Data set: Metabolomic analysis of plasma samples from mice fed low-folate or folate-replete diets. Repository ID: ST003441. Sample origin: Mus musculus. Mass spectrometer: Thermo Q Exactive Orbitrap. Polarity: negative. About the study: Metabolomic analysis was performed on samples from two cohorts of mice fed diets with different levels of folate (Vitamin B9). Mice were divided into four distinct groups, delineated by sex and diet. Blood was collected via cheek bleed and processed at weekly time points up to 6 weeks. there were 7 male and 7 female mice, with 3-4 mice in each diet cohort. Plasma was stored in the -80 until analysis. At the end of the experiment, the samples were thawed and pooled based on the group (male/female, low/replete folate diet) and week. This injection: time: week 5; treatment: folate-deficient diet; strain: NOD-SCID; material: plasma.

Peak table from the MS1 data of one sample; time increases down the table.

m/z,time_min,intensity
89.025,0.33,2.8e5
192.912,0.37,4.7e4
195.906,0.39,1.4e5
143.916,0.45,6.1e4
94.978,0.45,2.8e4
167.054,0.47,2.8e4
169.834,0.55,7.2e4
143.108,0.70,2.8e5
125.900,0.78,8.4e4
132.057,0.84,3.1e4
125.900,0.90,9.1e4
196.904,0.92,4.1e4
128.997,0.94,2.1e5
143.108,1.02,2.8e5
89.025,1.04,2.5e5
214.833,1.04,1.2e5
166.062,1.06,3.0e4
105.936,1.12,2.4e5
89.025,1.28,2.3e5
292.892,1.32,6.6e4
474.843,1.36,6.8e4
89.025,1.38,2.2e5
414.877,1.38,4.6e4
167.054,1.38,3.0e4
216.831,1.44,5.4e4
79.957,1.44,4.4e4
198.865,1.44,4.3e4
207.830,1.44,3.4e4
196.867,1.46,1.5e5
167.837,1.46,7.1e4
219.171,1.46,3.5e4
366.015,1.48,2.9e5
367.013,1.48,2.6e5
194.869,1.48,1.9e5
365.016,1.50,1.9e5
368.012,1.50,1.4e5
669.076,1.50,1.4e5
907.538,1.50,6.6e4
765.562,1.50,5.7e4
909.555,1.52,3.2e5
671.073,1.52,1.0e5
461.250,1.52,9.8e4
462.257,1.52,8.7e4
500.758,1.52,7.3e4
499.750,1.52,7.0e4
771.524,1.54,2.8e5
616.465,1.54,2.6e5
473.284,1.54,2.6e5
618.481,1.54,2.5e5
98.510,1.54,2.4e5
279.735,1.54,2.3e5
590.448,1.54,2.0e5
911.568,1.54,1.8e5
72.703,1.54,1.8e5
769.508,1.54,1.8e5
162.983,1.54,1.4e5
95.283,1.54,1.4e5
341.005,1.54,1.2e5
298.083,1.54,1.2e5
506.272,1.54,1.1e5
266.226,1.54,1.1e5
221.801,1.54,9.9e4
670.299,1.54,9.7e4
855.509,1.54,9.4e4
280.743,1.54,9.2e4
653.518,1.54,9.0e4
93.731,1.54,8.7e4
655.533,1.54,8.6e4
95.395,1.54,6.6e4
463.290,1.54,6.3e4
498.285,1.54,6.3e4
203.869,1.54,6.1e4
280.113,1.54,6.0e4
105.043,1.54,5.7e4
456.275,1.56,3.1e5
326.271,1.56,2.3e5
574.453,1.56,2.2e5
561.491,1.56,1.9e5
300.292,1.56,1.8e5
287.231,1.56,1.5e5
864.545,1.56,1.5e5
668.285,1.56,1.4e5
529.427,1.56,1.4e5
406.278,1.56,1.3e5
488.257,1.56,1.1e5
697.295,1.56,1.0e5
342.266,1.56,1.0e5
727.517,1.56,9.7e4
112.986,1.56,9.5e4
901.370,1.56,8.4e4
487.751,1.56,7.6e4
637.310,1.56,7.1e4
688.272,1.56,6.7e4
743.491,1.56,6.1e4
72.815,1.56,4.7e4
254.249,1.58,3.1e5
125.900,1.58,2.9e5
298.276,1.58,2.4e5
277.720,1.58,2.0e5
604.464,1.58,2.0e5
